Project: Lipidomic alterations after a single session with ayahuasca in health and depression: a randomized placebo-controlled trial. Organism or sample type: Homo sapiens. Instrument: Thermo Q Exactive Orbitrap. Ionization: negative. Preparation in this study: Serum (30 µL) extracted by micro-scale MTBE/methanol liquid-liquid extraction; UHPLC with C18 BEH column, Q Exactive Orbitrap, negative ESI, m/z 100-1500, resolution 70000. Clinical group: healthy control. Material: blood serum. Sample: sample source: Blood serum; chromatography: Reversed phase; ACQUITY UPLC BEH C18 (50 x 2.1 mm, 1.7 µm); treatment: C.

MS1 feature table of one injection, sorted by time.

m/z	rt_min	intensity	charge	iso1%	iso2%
372.8653	6.59	8.1e4	-	-	-
492.2466	6.60	8.7e4	-	-	-
257.1030	6.61	1.1e5	-	-	-
311.2954	6.61	1.1e5	-	-	-
580.3619	6.61	1.0e5	-	-	-
391.3155	6.61	9.1e4	-	-	-
428.9148	6.62	9.1e4	-	-	-
319.0337	6.62	7.8e4	-	-	-
316.9249	6.62	7.7e4	-	-	-
230.0279	6.64	1.0e5	-	-	-
336.9518	6.64	8.8e4	-	-	-
246.9941	6.64	8.6e4	-	-	-
169.9360	6.64	7.9e4	-	-	-
142.0121	6.65	1.0e5	-	-	-
569.2223	6.65	8.2e4	-	-	-
412.8738	6.66	9.2e4	-	-	-
375.2024	6.66	7.9e4	-	-	-
157.9941	6.66	7.8e4	-	-	-
343.0367	6.67	9.7e4	-	-	-
127.0765	6.67	8.4e4	-	-	-
255.9607	6.68	7.7e4	-	-	-
217.0895	6.69	1.4e5	-	-	-
146.9608	6.69	1.4e5	-	-	-
141.0623	6.69	1.4e5	-	-	-
229.1442	6.69	9.4e4	-	-	-
218.9632	6.69	8.3e4	-	-	-
147.0132	6.69	7.7e4	-	-	-
125.0431	6.71	1.2e5	-	-	-
435.8612	6.71	9.8e4	-	-	-
412.8954	6.72	1.4e5	-	-	-
407.2652	6.72	9.8e4	-	-	-
197.9631	6.73	2.5e5	-	-	-
289.9086	6.73	1.4e5	-	-	-
313.1652	6.73	1.2e5	-	-	-
410.1620	6.73	1.0e5	-	-	-
817.5790	6.73	9.6e4	-	-	-
539.3452	6.73	8.4e4	-	-	-
227.0923	6.73	7.9e4	-	-	-
146.9597	6.74	1.6e5	-	-	-
131.0713	6.74	1.4e5	-	-	-
364.9283	6.74	9.8e4	-	-	-
492.9618	6.74	8.8e4	-	-	-
149.0606	6.74	8.3e4	-	-	-
141.0119	6.77	2.5e5	-	-	-
547.3119	6.77	1.4e5	-	-	-
140.9734	6.77	1.3e5	-	-	-
142.9097	6.77	1.0e5	-	-	-
300.0806	6.77	9.7e4	-	-	-
347.8781	6.77	8.6e4	-	-	-
465.3517	6.77	8.5e4	-	-	-
465.5739	6.78	7.7e4	-	-	-
172.1060	6.80	8.5e4	-	-	-
217.0222	6.80	7.6e4	-	-	-
127.0764	6.82	7.8e4	-	-	-
174.9621	6.83	1.8e5	-	-	-
165.0408	6.83	9.3e4	-	-	-
242.1761	6.84	2.6e5	-	-	-
257.2396	6.84	8.7e4	-	-	-
153.0920	6.84	8.3e4	-	-	-
301.1656	6.84	7.9e4	-	-	-
376.8913	6.84	7.7e4	-	-	-
141.0111	6.85	2.7e5	-	-	-
591.2795	6.85	1.1e5	-	-	-
136.8629	6.85	9.5e4	-	-	-
572.8042	6.85	8.2e4	-	-	-
118.0411	6.85	8.1e4	-	-	-
146.9598	6.86	1.6e5	-	-	-
334.9926	6.86	8.5e4	-	-	-
183.0046	6.86	8.2e4	-	-	-
355.9778	6.88	4.3e5	-	-	-
116.0797	6.88	9.1e4	-	-	-
286.9508	6.88	8.7e4	-	-	-
543.2294	6.89	9.6e4	-	-	-
538.9984	6.91	2.4e5	-	-	-
345.1554	6.91	9.8e4	-	-	-
492.2467	6.91	8.3e4	-	-	-
465.3418	6.92	2.0e5	-	-	-
230.0281	6.92	8.6e4	-	-	-
331.1763	6.92	7.8e4	-	-	-
147.9629	6.94	2.2e5	-	-	-
146.9597	6.94	1.6e5	-	-	-
217.0862	6.94	1.4e5	-	-	-
361.1867	6.94	8.5e4	-	-	-
171.0663	6.94	8.4e4	-	-	-
125.9000	6.95	1.6e5	-	-	-
274.9622	6.95	9.6e4	-	-	-
290.9059	6.95	9.1e4	-	-	-
145.0869	6.95	8.9e4	-	-	-
295.9202	6.96	1.7e5	-	-	-
396.1460	6.96	8.8e4	-	-	-
597.2177	6.97	1.2e5	-	-	-
372.8656	6.97	1.1e5	-	-	-
298.1563	6.97	8.1e4	-	-	-
146.9597	6.98	1.5e5	-	-	-
492.9618	6.98	8.9e4	-	-	-
141.0113	7.00	2.7e5	-	-	-
256.9194	7.00	1.5e5	-	-	-
139.0230	7.00	1.1e5	-	-	-
230.9346	7.00	1.1e5	-	-	-
123.0564	7.00	1.0e5	-	-	-
175.0975	7.00	9.1e4	-	-	-
603.2505	7.00	8.7e4	-	-	-
334.9925	7.00	8.6e4	-	-	-
508.3564	7.00	8.5e4	-	-	-
285.2072	7.00	7.8e4	-	-	-
127.9965	7.01	1.3e5	-	-	-
469.3116	7.01	7.9e4	-	-	-
329.1605	7.02	1.1e5	-	-	-
159.1026	7.03	1.2e5	-	-	-
140.9862	7.03	9.0e4	-	-	-
492.2468	7.03	8.6e4	-	-	-
283.1916	7.03	8.3e4	-	-	-
136.0165	7.03	8.1e4	-	-	-
282.2520	7.04	1.0e5	-	-	-
391.3160	7.04	8.2e4	-	-	-
204.0264	7.06	1.1e5	-	-	-
597.2173	7.06	1.1e5	-	-	-
255.1238	7.06	1.1e5	-	-	-
530.3011	7.06	7.7e4	-	-	-
173.0454	7.07	8.5e4	-	-	-
636.3489	7.08	2.1e5	-	-	-
146.9597	7.08	1.5e5	-	-	-
431.2285	7.08	1.0e5	-	-	-
217.1080	7.08	8.4e4	-	-	-
415.2335	7.08	7.8e4	-	-	-
403.3065	7.09	2.8e5	1	21	-
313.2386	7.09	8.5e4	-	-	-
211.9316	7.09	7.7e4	-	-	-
237.9505	7.10	1.1e5	-	-	-
139.0070	7.12	1.2e5	-	-	-
231.0872	7.12	8.8e4	-	-	-
347.8781	7.12	8.7e4	-	-	-
357.1919	7.13	8.6e4	-	-	-
434.9320	7.14	1.1e5	-	-	-
257.2397	7.14	9.0e4	-	-	-
372.8652	7.14	8.8e4	-	-	-
157.9940	7.14	7.7e4	-	-	-
100.9336	7.15	8.9e4	-	-	-
146.9597	7.18	1.5e5	-	-	-
465.3350	7.18	1.2e5	-	-	-
255.9605	7.18	1.0e5	-	-	-
225.1133	7.18	1.0e5	-	-	-
147.0134	7.18	8.2e4	-	-	-
412.9504	7.18	7.7e4	-	-	-
163.0400	7.19	1.1e5	-	-	-
375.1661	7.19	8.6e4	-	-	-
334.9926	7.19	8.1e4	-	-	-
230.0280	7.19	7.7e4	-	-	-
512.8382	7.20	9.0e4	-	-	-
183.0330	7.20	7.7e4	-	-	-
157.0505	7.21	1.0e5	-	-	-
257.1030	7.21	9.5e4	-	-	-
219.9989	7.21	9.1e4	-	-	-
217.0881	7.22	1.3e5	-	-	-
141.0613	7.24	1.5e5	-	-	-
171.0662	7.24	8.8e4	-	-	-
410.1624	7.24	8.5e4	-	-	-
375.2934	7.25	9.9e4	-	-	-
283.1915	7.25	8.8e4	-	-	-
194.9281	7.25	7.8e4	-	-	-
141.0266	7.25	7.7e4	-	-	-
401.2181	7.26	1.1e5	-	-	-
211.9315	7.26	9.4e4	-	-	-
282.2521	7.26	9.0e4	-	-	-
617.3220	7.26	8.4e4	-	-	-
121.9441	7.27	4.2e5	-	-	-
216.9888	7.27	1.5e5	-	-	-
223.7982	7.27	1.3e5	-	-	-
142.0120	7.27	1.0e5	-	-	-
290.9059	7.27	1.0e5	-	-	-
407.2653	7.27	9.8e4	-	-	-
406.9361	7.27	8.6e4	-	-	-
294.1792	7.27	8.1e4	-	-	-
204.0263	7.29	9.7e4	-	-	-
249.1496	7.29	8.4e4	-	-	-
345.1554	7.29	7.6e4	-	-	-
412.8736	7.30	9.2e4	-	-	-
221.0665	7.31	8.5e4	-	-	-
581.3654	7.32	2.3e5	-	-	-
372.8653	7.32	1.1e5	-	-	-
364.9281	7.32	9.5e4	-	-	-
391.3151	7.32	9.3e4	-	-	-
300.0808	7.32	8.9e4	-	-	-
146.9184	7.32	8.0e4	-	-	-
418.9124	7.32	7.8e4	-	-	-
175.0975	7.33	8.3e4	-	-	-
451.8755	7.33	8.0e4	-	-	-
146.9600	7.36	1.5e5	-	-	-
378.9850	7.37	9.7e4	-	-	-
624.2359	7.38	1.4e5	-	-	-
117.0558	7.38	9.2e4	-	-	-
251.1480	7.38	7.7e4	-	-	-
274.9718	7.39	3.6e5	-	-	-
240.9453	7.39	9.4e4	-	-	-
218.9632	7.41	1.0e5	-	-	-
341.1963	7.41	9.3e4	-	-	-
543.2296	7.41	9.2e4	-	-	-
659.5498	7.41	8.0e4	-	-	-
127.0764	7.42	8.4e4	-	-	-
217.0135	7.43	3.0e5	-	-	-
136.8630	7.43	1.1e5	-	-	-
494.8280	7.43	8.2e4	-	-	-
555.3018	7.44	1.2e5	-	-	-
185.0277	7.44	1.2e5	-	-	-
339.2903	7.44	1.2e5	-	-	-
279.0392	7.44	1.2e5	-	-	-
490.8728	7.44	1.0e5	-	-	-
163.0764	7.44	1.0e5	-	-	-
490.2499	7.45	4.5e5	-	-	-
513.3025	7.45	3.5e5	-	-	-
100.9336	7.45	1.8e5	-	-	-
639.2639	7.45	1.5e5	-	-	-
845.6099	7.45	1.3e5	-	-	-
275.0262	7.45	1.2e5	-	-	-
116.0798	7.45	1.0e5	-	-	-
116.9209	7.45	9.8e4	-	-	-
225.1495	7.45	8.5e4	-	-	-
541.3225	7.47	3.2e5	1	37	-
689.5573	7.47	1.6e5	-	-	-
141.0243	7.47	1.5e5	-	-	-
430.9913	7.47	1.4e5	-	-	-
542.3002	7.47	1.1e5	-	-	-
515.2817	7.47	8.3e4	-	-	-
445.2563	7.48	2.8e5	-	-	-
418.2961	7.48	2.6e5	-	-	-
252.9787	7.48	2.4e5	-	-	-
104.3318	7.48	2.0e5	-	-	-
400.3065	7.48	1.8e5	-	-	-
483.3099	7.48	1.5e5	-	-	-
298.1562	7.48	1.5e5	-	-	-
165.0408	7.48	1.2e5	-	-	-
285.2072	7.48	8.3e4	-	-	-
116.3287	7.48	8.2e4	-	-	-
417.0966	7.49	3.2e5	-	-	-
531.2837	7.49	2.7e5	-	-	-
417.5553	7.49	2.3e5	-	-	-
282.9712	7.49	1.9e5	-	-	-
200.9452	7.49	1.9e5	-	-	-
217.1080	7.49	1.7e5	-	-	-
159.9755	7.49	1.5e5	-	-	-
641.5727	7.49	1.5e5	-	-	-
613.5402	7.49	1.5e5	-	-	-
183.0046	7.49	1.3e5	-	-	-
178.0954	7.49	1.1e5	-	-	-
357.1921	7.49	1.1e5	-	-	-
294.1792	7.49	8.5e4	-	-	-
523.3302	7.49	8.4e4	-	-	-
265.1479	7.50	3.0e5	-	-	-
515.3000	7.50	1.8e5	-	-	-
431.0289	7.50	1.7e5	-	-	-
497.3155	7.50	1.7e5	-	-	-
514.3049	7.50	1.7e5	-	-	-
273.1345	7.50	1.5e5	-	-	-
157.0505	7.50	1.2e5	-	-	-
227.1290	7.50	1.2e5	-	-	-
245.1031	7.50	1.2e5	-	-	-
479.3231	7.50	1.1e5	-	-	-
209.0043	7.50	1.1e5	-	-	-
412.9810	7.50	1.1e5	-	-	-
415.2339	7.50	1.0e5	-	-	-
194.9279	7.50	1.0e5	-	-	-
291.0076	7.50	1.0e5	-	-	-
452.0724	7.50	1.0e5	-	-	-
402.9962	7.50	1.0e5	-	-	-
331.1764	7.50	9.3e4	-	-	-
215.1651	7.50	9.1e4	-	-	-
255.1239	7.50	8.4e4	-	-	-
280.9741	7.51	4.7e5	-	-	-
510.3286	7.51	2.0e5	-	-	-
381.0323	7.51	1.6e5	-	-	-
125.8999	7.51	1.6e5	-	-	-
382.0296	7.51	1.6e5	-	-	-
141.0619	7.51	1.5e5	-	-	-
217.0893	7.51	1.3e5	-	-	-
333.1556	7.51	1.2e5	-	-	-
243.1601	7.51	1.1e5	-	-	-
140.9863	7.51	8.8e4	-	-	-
141.0113	7.53	2.9e5	-	-	-
381.3372	7.53	1.3e5	-	-	-
201.0768	7.53	1.2e5	-	-	-
231.0871	7.53	1.0e5	-	-	-
126.9872	7.53	1.0e5	-	-	-
175.0975	7.53	9.6e4	-	-	-
149.0607	7.53	9.0e4	-	-	-
471.2637	7.53	7.7e4	-	-	-
246.9942	7.54	1.2e5	-	-	-
183.0329	7.54	1.1e5	-	-	-
299.1497	7.54	1.1e5	-	-	-
425.0532	7.54	1.1e5	-	-	-
163.0401	7.54	9.7e4	-	-	-
149.0094	7.54	8.6e4	-	-	-
301.1655	7.55	8.3e4	-	-	-
397.3326	7.55	7.8e4	-	-	-
572.8049	7.56	1.3e5	-	-	-
360.0166	7.56	1.1e5	-	-	-
216.9877	7.56	1.1e5	-	-	-
229.1442	7.56	9.6e4	-	-	-
129.0193	7.57	1.3e5	-	-	-
285.2072	7.57	1.0e5	-	-	-
255.9606	7.57	8.5e4	-	-	-
217.0139	7.59	2.7e5	-	-	-
225.1132	7.59	9.4e4	-	-	-
418.9131	7.59	9.3e4	-	-	-
274.9718	7.60	3.7e5	-	-	-
148.9701	7.60	2.4e5	-	-	-
146.9720	7.60	1.6e5	-	-	-
140.9725	7.60	1.4e5	-	-	-
364.9282	7.60	9.8e4	-	-	-
136.8630	7.60	8.2e4	-	-	-
407.2822	7.60	7.8e4	-	-	-
406.9362	7.60	7.8e4	-	-	-
141.0112	7.61	2.7e5	-	-	-
372.8657	7.61	1.2e5	-	-	-
125.9001	7.61	1.2e5	-	-	-
157.0058	7.61	1.2e5	-	-	-
361.0121	7.61	7.9e4	-	-	-
256.9194	7.63	1.1e5	-	-	-
492.9619	7.63	9.1e4	-	-	-
221.9994	7.63	7.9e4	-	-	-
197.9631	7.65	1.8e5	-	-	-
146.9600	7.65	1.5e5	-	-	-
204.0263	7.65	9.5e4	-	-	-
145.0869	7.65	7.8e4	-	-	-
217.0887	7.66	1.2e5	-	-	-
224.0232	7.67	9.8e4	-	-	-
211.9312	7.67	9.0e4	-	-	-
385.9705	7.68	1.1e5	-	-	-
146.9599	7.69	1.4e5	-	-	-
336.8938	7.71	9.8e4	-	-	-
223.7982	7.71	8.7e4	-	-	-
289.9087	7.72	1.4e5	-	-	-
295.9203	7.72	1.3e5	-	-	-
469.8851	7.72	1.2e5	-	-	-
140.9128	7.72	1.2e5	-	-	-
125.9000	7.72	1.1e5	-	-	-
508.8129	7.72	1.0e5	-	-	-
352.9487	7.73	1.5e5	-	-	-
174.9621	7.73	1.4e5	-	-	-
221.0667	7.73	9.3e4	-	-	-
111.0201	7.73	9.1e4	-	-	-
142.0121	7.73	8.3e4	-	-	-
549.2585	7.73	7.6e4	-	-	-
156.9514	7.73	7.6e4	-	-	-
259.1551	7.74	8.7e4	-	-	-
461.2400	7.74	8.0e4	-	-	-
117.0557	7.74	7.6e4	-	-	-
149.0607	7.75	1.1e5	-	-	-
376.8914	7.75	8.2e4	-	-	-
190.8946	7.77	1.4e5	-	-	-
169.0170	7.78	8.9e4	-	-	-
249.1496	7.78	8.0e4	-	-	-
442.8663	7.79	1.2e5	-	-	-
233.9786	7.79	9.3e4	-	-	-
255.9605	7.79	8.7e4	-	-	-
234.9285	7.80	7.6e4	-	-	-
213.0154	7.82	8.8e4	-	-	-
225.1132	7.82	8.7e4	-	-	-
407.1868	7.83	1.0e5	-	-	-
534.8216	7.83	8.7e4	-	-	-
185.0278	7.83	8.6e4	-	-	-
314.8733	7.83	8.1e4	-	-	-
159.1026	7.84	9.2e4	-	-	-
271.1917	7.84	7.9e4	-	-	-
304.9641	7.85	1.6e5	-	-	-
140.9723	7.86	1.3e5	-	-	-
475.2540	7.86	9.8e4	-	-	-
227.0924	7.86	7.9e4	-	-	-
625.2370	7.88	1.2e5	-	-	-
153.0921	7.88	9.5e4	-	-	-
396.1462	7.89	1.3e5	-	-	-
275.0263	7.89	1.1e5	-	-	-
397.3318	7.89	9.7e4	-	-	-
255.1240	7.89	9.7e4	-	-	-
168.0302	7.89	9.3e4	-	-	-
459.2606	7.89	7.9e4	-	-	-
299.1861	7.89	7.7e4	-	-	-
580.3623	7.90	1.0e5	-	-	-
171.0662	7.90	9.6e4	-	-	-
598.2198	7.90	9.1e4	-	-	-
215.1653	7.90	8.8e4	-	-	-
223.0275	7.90	8.8e4	-	-	-
503.2858	7.91	9.8e4	-	-	-
624.2357	7.92	2.0e5	-	-	-
430.8354	7.92	1.3e5	-	-	-
393.9048	7.92	1.2e5	-	-	-
319.0336	7.92	1.2e5	-	-	-
127.9965	7.92	1.2e5	-	-	-
452.0728	7.92	1.0e5	-	-	-
183.0331	7.92	9.8e4	-	-	-
142.9097	7.92	8.8e4	-	-	-
461.2403	7.92	8.5e4	-	-	-
112.0016	7.94	1.9e5	-	-	-
365.8886	7.94	1.0e5	-	-	-
465.0469	7.95	1.3e5	-	-	-
523.2349	7.95	1.1e5	-	-	-
217.1080	7.95	1.1e5	-	-	-
512.8379	7.95	9.5e4	-	-	-
282.2522	7.96	1.5e5	-	-	-
330.9560	7.96	1.5e5	-	-	-
403.1964	7.96	1.1e5	-	-	-
